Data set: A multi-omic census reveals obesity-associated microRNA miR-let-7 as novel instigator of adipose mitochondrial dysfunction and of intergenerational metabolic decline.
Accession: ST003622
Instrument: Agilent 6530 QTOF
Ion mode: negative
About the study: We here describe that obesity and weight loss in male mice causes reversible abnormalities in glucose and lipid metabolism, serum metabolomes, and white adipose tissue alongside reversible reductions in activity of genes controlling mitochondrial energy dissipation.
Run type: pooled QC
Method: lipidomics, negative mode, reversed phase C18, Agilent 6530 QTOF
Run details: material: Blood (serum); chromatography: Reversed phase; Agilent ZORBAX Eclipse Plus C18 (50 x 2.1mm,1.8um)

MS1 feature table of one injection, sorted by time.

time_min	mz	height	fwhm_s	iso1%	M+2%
1.37	337.232	1.4e3	19	-	-
1.37	712.350	1.3e3	3	-	-
1.37	335.215	1.2e3	9	-	-
1.37	483.190	1.1e3	5	-	-
1.37	367.229	2.8e3	10	-	-
1.37	820.357	2.4e3	8	-	-
1.37	673.394	2.0e3	11	59	-
1.37	381.256	1.6e3	11	-	-
1.37	507.327	1.3e3	9	-	-
1.38	401.189	3.0e3	4	-	-
1.38	908.374	1.1e3	12	-	-
1.39	121.032	1.8e3	73	-	-
1.39	500.299	1.3e3	6	-	-
1.40	300.009	1.4e3	4	-	-
1.40	373.010	1.4e3	4	-	-
1.41	305.214	2.0e3	9	-	-
1.41	335.034	1.5e3	16	-	-
1.41	219.004	1.4e3	4	-	-
1.41	470.294	1.2e3	10	-	-
1.42	560.300	2.0e3	7	36	-
1.43	415.308	1.6e3	7	39	-
1.44	374.994	2.8e3	85	-	-
1.45	276.992	2.3e3	30	-	-
1.45	225.009	2.0e3	9	-	-
1.46	470.297	1.2e3	6	-	-
1.47	454.263	2.6e3	7	-	-
1.47	630.373	2.3e3	16	-	-
1.47	536.262	2.3e3	6	-	-
1.47	306.026	1.9e3	58	-	-
1.47	155.002	1.9e3	4	-	-
1.47	541.369	1.2e3	5	-	-
1.47	181.007	1.2e3	20	-	-
1.49	425.269	2.1e3	14	-	-
1.49	321.004	1.1e3	31	-	-
1.50	397.228	1.2e3	9	-	-
1.51	629.366	2.7e3	24	-	-
1.51	401.139	1.6e3	8	-	-
1.51	171.098	1.5e3	5	-	-
1.51	482.149	1.1e3	9	-	-
1.51	203.029	1.1e3	7	-	-
1.51	300.008	1.7e3	10	-	-
1.52	309.177	2.3e3	9	-	-
1.52	311.171	1.3e3	26	-	-
1.53	389.193	2.2e3	12	-	-
1.53	195.085	1.5e3	10	-	-
1.54	138.021	1.5e3	16	-	-
1.54	209.005	1.4e3	12	-	-
1.55	511.363	2.7e3	6	48	-
1.55	387.273	2.2e3	7	32	-
1.56	225.306	1.4e3	6	-	-
1.56	292.031	1.3e3	5	-	-
1.56	703.002	1.2e3	22	-	-
1.57	436.282	2.0e3	6	39	-
1.58	353.202	2.2e3	15	-	-
1.59	174.002	2.7e3	25	-	-
1.59	422.148	1.4e3	4	-	-
1.60	423.149	1.6e3	29	-	-
1.61	113.071	2.9e3	4	-	-
1.61	155.003	2.1e3	17	-	-
1.61	311.165	1.2e3	4	-	-
1.62	566.380	2.2e3	6	-	-
1.62	331.189	2.2e3	6	-	-
1.62	397.226	1.5e3	18	-	-
1.63	585.344	2.7e3	17	44	26
1.63	389.288	2.3e3	56	27	-
1.64	337.223	1.3e3	3	-	-
1.65	283.035	1.5e3	4	-	-
1.65	594.372	1.2e3	12	-	-
1.65	709.020	1.1e3	24	-	-
1.66	213.185	2.0e3	5	-	-
1.66	239.058	1.7e3	5	-	-
1.66	382.294	1.4e3	5	-	-
1.66	358.999	1.4e3	34	-	-
1.66	373.010	1.4e3	13	-	-
1.66	203.030	1.1e3	10	-	-
1.67	309.175	2.6e3	32	-	-
1.67	158.937	1.6e3	25	-	-
1.67	239.062	1.5e3	6	-	-
1.69	181.069	2.2e3	9	-	-
1.69	292.025	1.3e3	3	-	-
1.70	101.005	1.9e3	5	-	-
1.70	146.971	1.4e3	16	-	-
1.70	430.157	1.1e3	24	-	-
1.70	746.389	1.1e3	6	-	-
1.72	283.040	1.2e3	2	-	-
1.72	202.033	1.2e3	11	-	-
1.73	687.410	1.3e3	9	-	-
1.74	456.995	2.0e3	90	-	-
1.74	159.976	2.0e3	23	-	-
1.75	541.318	2.0e3	17	-	-
1.75	422.139	1.5e3	35	-	-
1.75	454.118	1.2e3	19	-	-
1.75	197.963	1.9e3	22	-	-
1.76	376.101	1.9e3	20	-	-
1.76	431.186	1.1e3	5	-	-
1.76	448.175	1.1e3	7	-	-
1.77	423.271	1.9e3	7	-	-
1.77	305.215	1.6e3	31	-	-
1.77	620.998	1.5e3	27	-	-
1.77	291.197	1.4e3	2	-	-
1.80	276.994	2.1e3	5	-	-
1.80	422.135	1.6e3	11	-	-
1.80	219.004	1.5e3	73	-	-
1.80	401.135	1.9e3	69	-	-
1.81	209.004	1.4e3	34	-	-
1.81	277.184	1.4e3	2	-	-
1.83	221.023	2.8e3	6	-	-
1.83	383.176	1.3e3	9	-	-
1.84	475.211	2.6e3	18	-	-
1.84	269.089	1.6e3	5	-	-
1.84	447.202	1.2e3	7	-	-
1.85	275.200	3.3e3	7	27	-
1.85	224.025	2.5e3	19	-	-
1.85	301.004	2.1e3	21	-	-
1.85	561.341	1.2e3	7	-	-
1.85	249.974	1.1e3	9	-	-
1.85	1269.745	2.3e3	6	-	-
1.85	340.125	1.9e3	50	-	-
1.85	181.008	1.8e3	13	-	-
1.85	463.285	1.7e3	8	42	-
1.85	303.001	1.4e3	12	-	-
1.85	352.212	1.4e3	42	-	-
1.86	1187.743	3.4e3	5	62	26
1.86	400.146	3.1e3	107	-	-
1.86	636.350	2.9e3	8	38	17
1.86	172.031	1.9e3	11	-	-
1.86	568.359	1.5e3	10	-	-
1.86	829.394	1.3e3	6	-	-
1.86	419.254	1.3e3	12	-	-
1.86	640.340	1.1e3	12	-	-
1.86	431.175	1.1e3	14	-	-
1.87	358.295	3.0e3	6	32	-
1.87	217.122	2.1e3	5	-	-
1.87	904.372	2.1e3	12	54	-
1.87	195.082	1.9e3	19	-	-
1.87	910.389	1.7e3	11	49	-
1.87	762.353	1.2e3	10	41	-
1.88	558.332	3.3e3	9	40	42
1.88	822.370	3.0e3	11	47	-
1.88	741.370	2.8e3	9	-	-
1.88	642.394	1.7e3	8	-	-
1.88	643.391	1.7e3	4	-	-
1.88	1270.748	1.6e3	6	-	-
1.88	337.231	1.5e3	15	-	-
1.88	612.386	1.5e3	9	47	-
1.88	183.006	1.2e3	11	-	-
1.89	828.386	3.3e3	11	40	19
1.89	300.009	2.0e3	29	-	-
1.89	375.178	1.4e3	10	-	-
1.89	239.060	1.2e3	3	-	-
1.90	181.071	3.2e3	18	-	-
1.90	333.203	2.6e3	6	-	-
1.90	292.028	2.2e3	13	-	-
1.90	155.001	1.8e3	18	-	-
1.90	335.033	1.6e3	29	-	-
1.90	501.258	1.3e3	7	-	-
1.90	556.329	1.6e3	24	-	-
1.90	283.034	1.6e3	16	-	-
1.90	497.293	1.6e3	14	-	-
1.90	449.154	1.3e3	16	-	-
1.91	291.008	2.1e3	45	-	-
1.91	461.291	1.8e3	7	-	-
1.91	171.134	1.5e3	24	-	-
1.91	423.136	1.3e3	7	-	-
1.92	150.999	1.9e3	87	-	-
1.93	389.283	2.2e3	4	-	-
1.93	203.028	1.3e3	13	-	-
1.93	511.361	1.3e3	10	-	-
1.94	437.288	2.4e3	6	-	-
1.94	221.019	2.3e3	13	-	-
1.94	253.031	1.8e3	26	-	-
1.94	373.013	1.6e3	40	-	-
1.95	447.209	1.1e3	3	-	-
1.95	720.413	1.5e3	9	-	-
1.97	299.200	2.1e3	8	-	-
1.97	563.316	1.3e3	8	-	-
1.97	381.213	1.2e3	4	39	-
1.98	239.200	2.0e3	15	-	-
1.98	482.152	1.2e3	30	-	-
1.98	644.314	1.2e3	4	-	-
1.99	225.004	3.2e3	57	-	-
1.99	221.015	1.8e3	3	-	-
1.99	423.146	1.5e3	12	-	-
1.99	309.177	2.2e3	5	-	-
1.99	233.027	2.1e3	61	-	-
1.99	241.215	1.7e3	15	-	-
1.99	277.185	1.4e3	9	-	-
2.00	448.175	1.1e3	2	-	-
2.01	291.198	1.4e3	16	-	-
2.02	422.141	1.6e3	21	-	-
2.02	132.867	1.6e3	31	-	-
2.03	121.029	1.3e3	6	-	-
2.04	283.039	1.5e3	7	-	-
2.04	609.394	2.9e3	8	31	-
2.05	335.033	1.4e3	17	-	-
2.07	423.143	1.7e3	6	-	-
2.07	269.088	1.2e3	7	-	-
2.08	174.001	2.9e3	53	-	-
2.08	430.157	1.3e3	35	-	-
2.09	339.208	1.4e3	3	-	-
2.09	171.097	1.3e3	8	-	-
2.09	209.003	1.2e3	5	-	-
2.09	253.137	1.2e3	12	-	-
2.09	314.079	1.9e3	5	-	-
2.09	543.303	1.1e3	8	-	-
2.10	217.122	2.2e3	9	-	-
2.10	385.188	2.0e3	7	-	-
2.10	134.865	1.7e3	21	-	-
2.10	312.177	1.4e3	4	-	-
2.10	500.175	1.2e3	40	-	-
2.11	555.214	2.0e3	8	-	-
2.11	599.357	1.3e3	7	55	-
2.11	474.213	1.1e3	7	-	-
2.12	467.193	2.2e3	6	28	-
2.12	363.177	1.7e3	7	-	-
2.12	312.180	1.7e3	6	-	-
2.12	339.212	1.5e3	2	-	-
2.12	631.197	1.3e3	9	38	-
2.12	291.202	1.2e3	5	-	-
2.12	282.251	1.1e3	8	-	-
2.13	538.998	1.9e3	63	-	-
2.13	549.196	1.8e3	6	-	-
2.13	376.104	1.6e3	5	-	-
2.14	325.181	1.4e3	16	-	-
2.14	637.216	1.2e3	6	-	-
2.15	384.310	3.0e3	7	32	-
2.15	253.035	1.3e3	5	-	-
2.16	203.029	1.2e3	7	-	-
2.19	422.146	1.5e3	4	-	-
2.19	221.013	1.7e3	3	-	-
2.19	621.000	1.6e3	29	-	-
2.20	218.932	1.7e3	18	-	-
2.21	155.003	1.9e3	10	-	-
2.22	195.081	1.6e3	17	-	-
2.22	397.227	1.5e3	12	-	-
2.22	358.997	1.3e3	38	-	-
2.24	299.257	2.1e3	8	23	-
2.24	197.053	1.3e3	5	-	-
2.24	283.033	1.2e3	4	-	-
2.24	381.249	1.1e3	6	-	-
2.25	291.199	1.4e3	9	-	-
2.26	390.292	1.3e3	19	-	-
2.27	216.935	2.1e3	14	-	-
2.27	703.002	1.2e3	28	-	-
2.28	197.963	2.3e3	28	-	-
2.28	134.864	1.3e3	32	-	-
2.28	454.118	1.3e3	14	-	-
2.28	209.005	1.2e3	11	-	-
2.28	448.176	1.1e3	11	-	-
2.28	482.156	1.1e3	11	-	-
2.29	360.223	2.8e3	9	23	-
2.29	101.001	2.6e3	9	-	-
2.29	423.146	1.8e3	5	-	-
2.30	374.992	2.4e3	38	-	-
2.31	441.231	3.4e3	9	35	-
2.31	234.975	1.3e3	8	-	-
2.31	417.033	1.2e3	30	-	-
2.32	523.228	1.8e3	6	-	-
2.32	435.204	1.2e3	7	-	-
2.32	283.037	1.2e3	7	-	-
2.32	337.219	1.1e3	4	-	-
2.33	309.179	2.8e3	4	-	-
2.34	197.048	1.5e3	9	-	-
2.34	300.009	1.5e3	41	-	-
2.35	383.219	2.0e3	9	36	-
2.35	195.085	1.3e3	6	-	-
2.36	209.004	1.3e3	34	-	-
2.36	381.230	1.1e3	11	-	-
2.37	113.071	2.6e3	8	-	-
2.37	555.333	1.3e3	13	-	-
2.38	475.210	1.6e3	13	-	-
2.38	265.211	1.3e3	6	-	-
2.38	283.032	1.2e3	4	-	-
2.38	202.031	1.2e3	19	-	-
2.40	585.347	1.3e3	11	44	-
2.41	422.144	1.6e3	9	-	-
2.41	821.222	1.6e3	6	37	-
2.41	435.198	1.4e3	8	-	-
2.41	403.121	1.3e3	43	-	-
2.43	639.402	2.2e3	9	54	-
2.43	171.100	1.6e3	12	-	-
2.43	594.347	1.2e3	7	-	-
2.43	576.216	1.4e3	5	-	-
2.43	578.328	1.1e3	4	-	-
2.44	775.433	2.3e3	5	48	-
2.44	711.313	1.8e3	8	36	-
2.44	769.416	1.6e3	6	50	-
2.44	433.199	1.6e3	6	-	-
2.44	447.227	1.6e3	7	-	-
2.44	485.208	1.2e3	9	-	-
2.44	605.406	1.2e3	4	-	-
2.45	351.196	3.3e3	6	-	-
2.45	629.311	2.9e3	8	39	-
2.45	311.173	2.3e3	19	-	-
2.45	321.204	2.3e3	10	-	-
2.45	663.231	2.2e3	10	-	-
2.45	471.195	1.9e3	7	-	-
2.45	687.411	1.9e3	6	55	23
2.45	523.261	1.9e3	7	40	-
2.45	155.001	1.8e3	18	-	-
2.45	851.421	1.8e3	5	-	-
2.45	1174.220	1.8e3	8	50	-
2.45	349.207	1.7e3	5	-	-
2.45	739.219	1.6e3	9	-	-
2.45	339.200	1.5e3	8	-	-
2.45	823.508	1.2e3	6	63	-
2.45	745.234	1.1e3	9	-	-
2.46	657.216	3.3e3	9	32	-
2.46	577.317	3.1e3	8	-	-
2.46	365.231	2.9e3	6	-	-
2.46	741.508	2.4e3	6	54	27
2.46	376.101	2.1e3	50	-	-
2.46	441.239	1.6e3	2	-	-
2.46	306.028	1.5e3	4	-	-
2.46	375.186	1.5e3	16	-	-
2.46	430.160	1.2e3	24	-	-
2.47	601.281	1.7e3	9	-	-
2.47	403.204	1.5e3	10	-	-
2.47	352.208	1.4e3	12	-	-
2.47	395.239	1.4e3	5	-	-
2.48	391.258	3.1e3	8	31	-
2.48	234.976	1.6e3	27	-	-
2.48	253.031	1.4e3	11	-	-
2.49	217.162	1.1e3	5	-	-
2.50	171.096	1.3e3	5	-	-
2.50	393.260	1.2e3	3	-	-
2.50	533.287	1.2e3	8	-	-
2.50	464.311	1.1e3	9	-	-
2.51	655.420	2.9e3	6	39	-
2.51	422.144	1.7e3	2	-	-
2.51	373.015	1.2e3	8	-	-
2.52	221.011	1.7e3	8	-	-
2.53	283.035	1.4e3	31	-	-
2.53	454.116	1.4e3	24	-	-
2.55	253.031	1.3e3	5	-	-
2.55	269.245	1.1e3	8	-	-
2.56	347.148	1.2e3	9	-	-
2.57	113.072	2.6e3	2	-	-
2.57	239.058	1.4e3	8	-	-
2.58	101.001	2.0e3	17	-	-
2.58	500.176	1.4e3	14	-	-
2.58	417.314	1.3e3	3	-	-
2.59	423.148	1.8e3	22	-	-
2.59	422.139	1.6e3	8	-	-
2.60	425.256	1.2e3	13	-	-
2.60	221.017	1.2e3	3	-	-
2.60	444.330	1.2e3	8	-	-
2.61	545.014	2.7e3	52	-	-
2.61	475.208	1.5e3	16	-	-
2.61	373.010	1.2e3	7	-	-
2.62	216.934	1.6e3	8	-	-
2.62	291.008	1.6e3	14	-	-
2.62	225.002	2.3e3	2	-	-
2.62	621.000	1.6e3	18	-	-
2.63	323.219	2.9e3	6	22	-
2.63	305.214	2.2e3	36	-	-
2.63	266.151	1.1e3	27	-	-
2.64	218.932	1.5e3	16	-	-
2.64	549.322	1.1e3	7	-	-
2.64	490.287	1.1e3	4	-	-
2.65	627.016	2.1e3	18	-	-
2.65	468.321	1.5e3	7	-	-
2.65	130.944	1.4e3	15	-	-
2.65	223.140	1.3e3	5	-	-
2.65	405.220	1.3e3	9	-	-
2.66	306.025	1.7e3	21	-	-
2.66	221.011	1.5e3	2	-	-
2.66	146.973	1.3e3	18	-	-
2.67	159.976	2.8e3	19	-	-
2.67	752.512	1.7e3	6	48	-
2.67	335.034	1.3e3	11	-	-
2.68	113.989	2.2e3	61	-	-
2.68	225.005	1.8e3	5	-	-
2.68	448.175	1.2e3	14	-	-
2.69	381.231	1.4e3	39	-	-
2.69	101.933	1.3e3	15	-	-
2.69	325.186	1.3e3	9	-	-
2.69	703.003	1.2e3	15	-	-
2.70	671.267	2.6e3	6	40	44
2.70	138.020	1.7e3	31	-	-
2.70	475.214	1.4e3	10	-	-
2.71	423.151	1.6e3	18	-	-
2.71	373.014	1.4e3	4	-	-
2.72	734.501	2.3e3	6	-	-
2.72	422.147	1.7e3	7	-	-
2.72	633.035	1.1e3	15	-	-
2.72	709.019	1.3e3	17	-	-
2.73	306.028	1.5e3	3	-	-
2.73	482.151	1.1e3	21	-	-
2.74	778.525	1.9e3	6	64	-
2.74	397.230	1.7e3	3	-	-
2.74	735.500	1.3e3	5	-	-
2.76	497.290	1.5e3	6	-	-
2.76	171.097	1.1e3	7	-	-
2.77	291.199	2.2e3	29	-	-
2.77	217.121	1.9e3	3	-	-
2.77	765.234	1.6e3	7	44	-
2.77	441.251	1.5e3	24	-	-
2.77	847.235	1.3e3	9	-	-
2.77	773.480	1.2e3	7	-	-
